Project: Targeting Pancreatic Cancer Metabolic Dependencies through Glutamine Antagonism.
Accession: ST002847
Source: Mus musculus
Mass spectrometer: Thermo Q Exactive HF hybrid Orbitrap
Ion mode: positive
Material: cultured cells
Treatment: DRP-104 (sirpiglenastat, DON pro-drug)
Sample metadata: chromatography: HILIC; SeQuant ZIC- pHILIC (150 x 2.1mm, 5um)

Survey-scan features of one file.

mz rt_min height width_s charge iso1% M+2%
252.976 15.48 3.6e4 17 - - -
176.994 15.50 1.1e5 11 - - -
212.150 15.50 1.1e5 17 - - -
292.981 15.50 9.4e4 13 - - -
228.195 15.50 6.9e4 152 - - -
831.027 15.50 4.3e4 27 - - -
77.992 15.50 3.2e4 10 - - -
213.122 15.50 3.2e4 117 - - -
262.887 15.52 1.8e5 23 - - -
310.008 15.52 1.1e5 11 - - -
314.963 15.52 8.8e4 11 - - -
211.983 15.52 3.6e4 26 - - -
212.208 15.52 3.3e4 19 - - -
278.861 15.52 3.3e4 23 - - -
163.133 15.54 6.1e4 137 - - -
77.968 15.54 3.8e4 30 - - -
354.025 15.56 4.7e4 18 - - -
198.943 15.58 1.2e5 27 - - -
164.920 15.60 1.5e5 22 - - -
106.086 15.60 4.4e4 90 - - -
77.990 15.60 3.9e4 10 - - -
193.133 15.60 3.2e4 132 - - -
121.820 15.63 3.8e4 15 - - -
444.029 15.63 3.4e4 21 - - -
145.985 15.69 1.9e5 144 - - -
77.968 15.69 3.1e4 42 - - -
152.057 15.71 5.5e4 100 - - -
767.334 15.73 3.6e4 13 - - -
158.154 15.76 3.6e4 122 - - -
212.040 15.78 5.5e4 4 - - -
121.842 15.78 4.2e4 16 - - -
165.088 15.80 1.3e5 80 - - -
77.989 15.80 3.5e4 20 - - -
121.818 15.84 3.4e4 16 - - -
212.039 15.87 8.3e4 11 - - -
156.077 15.89 8.2e4 91 - - -
212.152 15.96 6.7e4 23 - - -
906.485 16.01 4.2e4 8 - - -
121.841 16.01 3.6e4 11 - - -
474.989 16.07 5.6e4 43 - - -
933.723 16.07 3.3e4 15 - - -
215.015 16.12 1.2e5 43 - - -
988.470 16.12 3.4e4 29 - - -
77.969 16.12 3.2e4 12 - - -
300.891 16.14 4.6e4 79 - - -
121.845 16.14 3.8e4 11 - - -
831.110 16.18 4.2e4 27 - - -
682.705 16.18 3.1e4 48 - - -
212.152 16.23 6.7e4 16 - - -
175.144 16.23 6.3e4 28 - - -
164.128 16.23 4.5e4 23 - - -
831.194 16.23 4.1e4 11 - - -
77.991 16.23 3.6e4 19 - - -
988.703 16.27 4.3e4 30 - - -
831.028 16.32 4.1e4 20 - - -
121.820 16.34 3.4e4 23 - - -
682.621 16.36 3.5e4 20 - - -
121.864 16.38 3.5e4 31 - - -
262.906 16.41 6.5e4 145 - - -
354.034 16.43 4.3e4 357 - - -
104.071 16.45 2.6e5 276 - - -
121.863 16.50 3.3e4 8 - - -
121.819 16.50 3.3e4 5 - - -
220.925 16.52 1.9e5 218 - - -
185.128 16.54 1.5e5 24 2 14 -
121.966 16.54 9.9e4 127 - - -
369.248 16.54 7.2e4 23 - - -
744.679 16.54 4.5e4 5 - - -
149.023 16.58 2.2e5 148 - - -
77.967 16.65 3.3e4 44 - - -
357.248 16.67 8.5e4 24 1 22 -
212.150 16.67 8.4e4 23 - - -
179.128 16.70 1.7e5 21 2 14 -
330.072 16.70 9.8e4 55 - - -
121.840 16.70 3.8e4 16 - - -
121.818 16.70 3.6e4 11 - - -
298.186 16.74 9.2e4 28 - - -
988.528 16.74 3.1e4 11 - - -
598.065 16.77 8.3e4 15 - - -
378.113 16.77 3.6e4 16 - - -
121.863 16.79 3.3e4 34 - - -
405.008 16.81 2.3e5 16 1 9 -
603.021 16.81 1.2e5 18 1 17 -
625.003 16.81 5.4e4 19 1 19 -
744.860 16.81 3.9e4 12 - - -
400.095 16.81 3.7e4 13 - - -
212.152 16.83 8.2e4 7 - - -
212.040 16.83 6.9e4 7 - - -
422.034 16.83 4.3e4 15 - - -
362.984 16.83 3.6e4 35 - - -
121.819 16.83 3.3e4 12 - - -
97.029 16.83 3.2e4 18 - - -
143.039 16.83 3.2e4 41 - - -
76.076 16.85 3.8e4 27 - - -
121.841 16.88 4.0e4 47 - - -
250.038 16.90 9.1e4 18 - - -
341.002 16.90 5.2e4 36 - - -
121.841 16.94 3.3e4 12 - - -
144.927 16.97 4.1e4 70 - - -
103.956 17.01 1.2e5 287 - - -
612.837 17.06 3.6e4 8 - - -
212.038 17.10 5.8e4 12 - - -
86.082 17.15 4.8e4 8 - - -
86.111 17.19 9.2e4 16 - - -
212.151 17.19 6.9e4 19 - - -
86.111 17.21 5.6e4 14 - - -
86.083 17.26 9.0e4 7 - - -
830.943 17.26 3.9e4 15 - - -
86.068 17.26 3.2e4 13 - - -
121.817 17.28 4.3e4 20 - - -
86.082 17.30 1.3e5 15 - - -
121.838 17.30 4.8e4 8 - - -
152.092 17.30 4.5e4 90 - - -
77.965 17.32 3.8e4 17 - - -
77.976 17.32 3.4e4 12 - - -
86.112 17.35 7.8e4 5 - - -
77.988 17.35 5.3e4 13 - - -
121.839 17.37 5.0e4 13 - - -
659.822 17.37 4.3e4 20 - - -
77.988 17.39 4.9e4 12 - - -
160.181 17.39 3.2e4 48 - - -
86.068 17.41 5.2e4 17 - - -
714.972 17.41 4.7e4 12 - - -
77.966 17.41 4.0e4 17 - - -
77.977 17.41 3.5e4 13 - - -
86.105 17.41 3.4e4 28 - - -
121.861 17.43 5.5e4 14 - - -
86.126 17.43 5.4e4 12 - - -
77.966 17.43 3.9e4 21 - - -
152.057 17.43 3.8e4 18 - - -
612.765 17.43 3.4e4 37 - - -
87.094 17.45 1.4e5 37 - - -
121.817 17.45 5.4e4 31 - - -
77.989 17.45 5.3e4 5 - - -
77.978 17.45 3.3e4 14 - - -
487.366 17.45 3.3e4 24 - - -
714.722 17.48 7.7e4 17 - - -
121.840 17.50 6.1e4 10 - - -
714.473 17.52 4.5e4 13 - - -
77.990 17.52 4.3e4 11 - - -
77.967 17.54 5.3e4 14 - - -
86.082 17.56 2.0e5 18 1 7 -
121.841 17.56 6.0e4 15 - - -
659.899 17.56 4.9e4 35 - - -
659.744 17.56 4.8e4 29 - - -
906.484 17.56 4.1e4 36 - - -
121.820 17.56 3.4e4 15 - - -
146.165 17.58 5.8e4 52 - - -
121.863 17.58 5.5e4 13 - - -
77.989 17.58 4.6e4 9 - - -
659.976 17.58 3.6e4 28 - - -
612.548 17.58 3.2e4 9 - - -
130.967 17.58 3.2e4 12 - - -
87.103 17.61 5.9e4 32 - - -
86.068 17.61 5.2e4 13 - - -
69.071 17.61 4.4e4 28 - - -
86.089 17.61 3.2e4 8 - - -
77.978 17.63 3.4e4 19 - - -
714.555 17.65 6.0e4 13 - - -
121.863 17.65 4.8e4 13 - - -
121.819 17.65 4.4e4 15 - - -
86.083 17.67 1.4e5 13 - - -
830.948 17.67 3.3e4 10 - - -
172.116 17.70 4.5e4 15 - - -
77.966 17.70 4.3e4 24 - - -
86.127 17.72 3.8e4 5 - - -
86.068 17.72 3.3e4 27 - - -
86.111 17.74 1.4e5 12 - - -
714.639 17.74 6.4e4 12 - - -
659.668 17.74 5.0e4 12 - - -
906.666 17.74 3.2e4 16 - - -
86.112 17.81 8.9e4 5 - - -
212.040 17.81 4.4e4 9 - - -
830.941 17.81 3.8e4 15 - - -
70.066 17.83 1.9e5 28 - - -
659.821 17.83 4.2e4 17 - - -
121.815 17.85 4.2e4 11 - - -
77.987 17.85 3.3e4 15 - - -
779.606 17.85 3.1e4 23 - - -
344.183 17.88 4.3e4 23 - - -
121.860 17.88 3.7e4 20 - - -
714.808 17.92 5.5e4 35 - - -
134.100 17.94 5.2e4 23 - - -
714.889 17.96 4.1e4 7 - - -
77.989 17.99 3.2e4 8 - - -
189.134 18.06 7.7e4 22 - - -
255.097 18.10 5.1e4 43 - - -
714.642 18.10 3.2e4 38 2 45 -
714.726 18.12 4.2e4 12 - - -
212.034 18.19 3.7e4 24 - - -
779.609 18.21 3.9e4 7 - - -
121.838 18.21 3.4e4 22 - - -
123.055 18.24 2.2e5 47 - - -
144.102 18.24 8.9e4 23 - - -
714.811 18.24 5.0e4 11 - - -
158.154 18.24 3.2e4 30 - - -
212.038 18.35 6.1e4 16 - - -
659.667 18.39 4.3e4 8 - - -
212.034 18.39 3.4e4 12 - - -
212.150 18.42 6.6e4 43 - - -
165.088 18.42 4.1e4 97 - - -
121.839 18.44 3.4e4 15 - - -
121.840 18.51 3.4e4 19 - - -
212.040 18.56 5.0e4 24 - - -
252.048 18.60 4.1e4 26 - - -
137.071 18.62 2.2e5 23 - - -
325.159 18.69 8.8e4 24 - - -
123.964 18.69 3.9e4 88 - - -
212.034 18.69 3.7e4 20 - - -
347.141 18.69 3.5e4 26 - - -
251.054 18.71 4.6e4 73 - - -
139.123 18.71 3.3e4 100 - - -
152.057 18.76 3.3e4 271 - - -
252.048 18.87 3.5e4 75 - - -
235.080 18.89 1.8e5 113 - - -
212.034 18.89 4.4e4 9 - - -
714.724 18.89 3.9e4 7 - - -
236.072 18.94 9.9e4 112 - - -
193.095 18.94 7.4e4 61 - - -
212.150 18.96 6.6e4 18 - - -
659.592 18.96 3.3e4 8 - - -
212.034 19.01 3.5e4 11 - - -
77.963 19.05 3.4e4 12 - - -
212.040 19.12 5.3e4 11 - - -
212.152 19.12 4.9e4 10 - - -
212.038 19.14 7.5e4 29 - - -
121.858 19.14 4.2e4 27 - - -
659.899 19.14 4.0e4 11 - - -
121.835 19.16 4.5e4 16 - - -
77.963 19.16 4.0e4 24 - - -
77.986 19.19 3.6e4 8 - - -
121.813 19.21 4.4e4 25 - - -
244.190 19.21 3.2e4 58 - - -
121.812 19.23 4.4e4 20 - - -
77.986 19.25 4.2e4 28 - - -
86.061 19.28 4.4e4 387 - - -
77.964 19.28 3.3e4 9 - - -
366.213 19.30 2.5e5 21 1 7 -
129.102 19.30 1.2e5 25 - - -
103.956 19.30 1.1e5 12 - - -
137.116 19.30 6.9e4 21 - - -
445.163 19.30 5.8e4 100 - - -
121.836 19.30 5.4e4 7 - - -
154.130 19.30 4.1e4 19 - - -
191.076 19.32 2.1e5 21 - - -
199.091 19.32 1.5e5 21 - - -
154.123 19.32 1.3e5 23 - - -
121.815 19.32 4.5e4 11 - - -
231.069 19.32 4.1e4 23 - - -
77.986 19.34 4.5e4 9 - - -
89.092 19.34 3.7e4 25 - - -
77.974 19.34 3.3e4 27 - - -
136.100 19.36 6.8e4 23 - - -
121.837 19.36 5.2e4 10 - - -
77.964 19.36 4.2e4 8 - - -
77.965 19.39 3.2e4 12 - - -
103.956 19.43 9.9e4 5 - - -
121.858 19.45 4.4e4 27 - - -
714.808 19.45 3.3e4 26 - - -
77.985 19.54 3.5e4 15 - - -
212.151 19.56 6.9e4 28 - - -
77.963 19.63 3.4e4 14 - - -
193.133 19.63 3.3e4 43 - - -
88.076 19.65 1.7e5 324 - - -
252.162 19.67 5.4e4 28 - - -
212.040 19.77 6.1e4 10 - - -
193.095 19.79 5.6e4 39 - - -
103.956 19.81 9.8e4 22 - - -
212.034 19.81 4.4e4 50 - - -
405.198 19.90 4.5e4 41 - - -
77.985 19.92 3.2e4 17 - - -
212.150 20.06 6.6e4 9 - - -
77.985 20.08 4.8e4 9 - - -
77.962 20.10 4.7e4 20 - - -
198.943 20.12 4.1e4 50 - - -
212.040 20.14 6.9e4 11 - - -
77.962 20.14 3.3e4 14 - - -
75.076 20.16 4.9e4 11 - - -
244.190 20.19 3.4e4 89 - - -
103.956 20.21 1.3e5 47 - - -
185.171 20.21 7.4e4 12 - - -
175.076 20.21 6.7e4 21 - - -
121.834 20.21 6.3e4 9 - - -
77.985 20.21 5.9e4 8 - - -
121.855 20.21 5.8e4 16 - - -
121.811 20.21 5.8e4 17 - - -
177.123 20.21 4.8e4 26 - - -
122.084 20.23 1.5e5 29 - - -
186.133 20.23 1.0e5 15 - - -
175.160 20.23 6.4e4 16 - - -
121.857 20.23 6.2e4 15 - - -
242.907 20.23 5.4e4 166 - - -
386.205 20.26 1.4e5 28 1 13 -
77.962 20.26 5.3e4 13 - - -
185.218 20.26 3.9e4 25 - - -
77.975 20.26 3.5e4 5 - - -
167.103 20.28 2.5e5 30 - - -
207.109 20.28 2.1e5 22 - - -
158.092 20.28 1.6e5 32 - - -
130.097 20.28 1.3e5 30 - - -
185.081 20.28 1.1e5 12 - - -
197.100 20.28 9.7e4 24 - - -
168.069 20.28 6.3e4 74 - - -
229.116 20.28 4.5e4 14 - - -
132.102 20.28 3.8e4 149 - - -
75.076 20.30 4.8e4 6 - - -
70.066 20.30 4.3e4 16 - - -
229.117 20.30 3.2e4 26 - - -
219.082 20.32 4.6e4 25 - - -
77.974 20.32 4.4e4 12 - - -
187.131 20.34 1.2e5 30 - - -
229.091 20.34 8.1e4 24 - - -
212.151 20.34 7.4e4 41 - - -
77.984 20.34 6.3e4 12 - - -
175.078 20.34 6.2e4 26 - - -
121.834 20.34 6.1e4 25 - - -
77.973 20.34 4.6e4 10 - - -
487.338 20.34 3.8e4 6 - - -
171.138 20.34 3.2e4 45 - - -
138.105 20.36 2.4e5 30 - - -
396.213 20.36 2.3e5 29 - - -
176.116 20.36 2.0e5 29 - - -
121.812 20.36 6.1e4 12 - - -
175.161 20.36 5.5e4 30 - - -
77.962 20.36 5.4e4 6 - - -
194.117 20.36 3.9e4 85 - - -
262.887 20.36 3.8e4 22 - - -
121.835 20.38 7.3e4 18 - - -
77.986 20.41 4.6e4 16 - - -
193.133 20.41 3.6e4 126 - - -
121.857 20.43 6.1e4 12 - - -
121.813 20.43 5.8e4 8 - - -
487.346 20.43 3.5e4 9 - - -
121.835 20.45 6.3e4 11 - - -
257.932 20.45 5.5e4 14 - - -
168.946 20.45 3.6e4 29 - - -
77.974 20.45 3.5e4 14 - - -
284.869 20.45 3.3e4 22 - - -
70.066 20.45 3.3e4 35 - - -
75.076 20.49 5.0e4 7 - - -
77.963 20.49 4.8e4 11 - - -
77.974 20.49 3.5e4 31 - - -
185.037 20.49 3.2e4 12 - - -
241.154 20.49 3.1e4 343 - - -
168.069 20.52 4.7e4 5 - - -
213.095 20.54 9.4e4 13 - - -
121.858 20.54 5.0e4 7 - - -
77.963 20.54 4.2e4 9 - - -
121.812 20.54 4.1e4 34 - - -
180.904 20.54 3.5e4 86 - - -
121.835 20.56 4.6e4 7 - - -
212.038 20.65 6.5e4 12 - - -
77.985 20.69 4.8e4 28 - - -
212.151 20.78 5.6e4 9 - - -
212.040 20.83 5.9e4 23 - - -
121.856 20.89 3.4e4 10 - - -
212.150 20.96 6.1e4 14 - - -
103.956 21.01 1.1e5 39 - - -
244.190 21.05 3.2e4 93 - - -
212.150 21.08 5.9e4 31 - - -
121.812 21.21 3.2e4 20 - - -
121.834 21.24 3.8e4 26 - - -
77.963 21.24 3.2e4 7 - - -
121.857 21.26 3.4e4 8 - - -
212.040 21.28 5.1e4 5 - - -
252.048 21.35 3.2e4 41 - - -
212.038 21.48 6.0e4 34 - - -
121.835 21.53 3.6e4 23 - - -
123.040 21.58 9.5e4 359 - - -
103.956 21.60 1.1e5 25 - - -
121.832 21.64 3.4e4 11 - - -
252.048 21.67 4.3e4 35 - - -
212.034 21.69 6.1e4 126 - - -
212.149 21.92 5.6e4 12 - - -
121.812 21.98 3.3e4 20 - - -
121.834 22.01 3.4e4 5 - - -
103.956 22.10 1.1e5 23 - - -
193.095 22.16 7.7e4 172 - - -
212.034 22.16 5.8e4 33 - - -
212.039 22.19 6.1e4 16 - - -
251.054 22.19 5.5e4 177 - - -
121.833 22.21 3.4e4 7 - - -
212.149 22.28 5.4e4 7 - - -
252.048 22.33 3.9e4 37 - - -
121.833 22.35 3.5e4 12 - - -
212.040 22.39 5.7e4 27 - - -
212.151 22.48 6.5e4 22 - - -
103.956 22.55 1.1e5 36 - - -
212.039 22.57 6.6e4 49 - - -
121.834 22.66 3.3e4 16 - - -
121.857 22.75 3.2e4 6 - - -
374.902 22.80 4.5e4 169 - - -
212.152 22.87 4.8e4 10 - - -
103.956 22.89 1.1e5 49 - - -
168.069 22.94 6.9e4 227 - - -
121.856 22.98 3.1e4 15 - - -
121.833 23.01 3.2e4 22 - - -
121.812 23.01 3.2e4 30 - - -
212.041 23.10 3.9e4 10 - - -
212.151 23.12 7.3e4 19 - - -
